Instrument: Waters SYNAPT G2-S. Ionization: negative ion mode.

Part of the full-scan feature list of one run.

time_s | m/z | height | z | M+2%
351 | 295.119 | 7.4e2 | - | -
351 | 563.273 | 7.2e2 | - | -
351 | 427.198 | 7.2e2 | - | -
351 | 162.023 | 5.9e2 | - | -
351 | 621.112 | 5.6e2 | - | -
351 | 255.067 | 5.0e2 | - | -
351 | 559.115 | 4.1e2 | - | -
351 | 425.217 | 4.1e2 | - | -
351 | 301.041 | 3.7e2 | - | -
351 | 511.054 | 2.9e2 | - | -
352 | 303.145 | 2.0e3 | - | -
352 | 477.142 | 1.9e3 | - | -
352 | 268.038 | 1.7e3 | - | -
352 | 525.271 | 1.4e3 | - | -
352 | 287.108 | 8.8e2 | - | -
352 | 463.163 | 8.3e2 | - | -
352 | 509.042 | 7.7e2 | - | -
352 | 555.118 | 6.9e2 | - | -
352 | 337.019 | 6.8e2 | - | -
352 | 627.138 | 6.6e2 | - | -
352 | 443.156 | 3.5e2 | - | -
352 | 637.142 | 2.6e2 | - | -
352 | 339.018 | 2.4e2 | - | -
353 | 676.338 | 3.6e3 | - | -
353 | 403.197 | 1.8e3 | - | -
353 | 725.350 | 1.2e3 | - | -
353 | 431.229 | 1.1e3 | - | -
353 | 333.155 | 1.0e3 | - | -
353 | 397.187 | 9.3e2 | - | -
353 | 486.182 | 8.7e2 | 1 | -
353 | 417.213 | 8.5e2 | - | -
353 | 325.129 | 8.0e2 | - | -
353 | 475.089 | 5.2e2 | - | -
353 | 227.128 | 5.2e2 | - | -
353 | 350.002 | 2.9e2 | - | -
353 | 153.092 | 2.7e2 | - | -
353 | 277.145 | 2.5e2 | - | -
354 | 284.150 | 3.3e3 | - | -
354 | 427.161 | 2.9e3 | - | -
354 | 445.245 | 2.8e3 | - | -
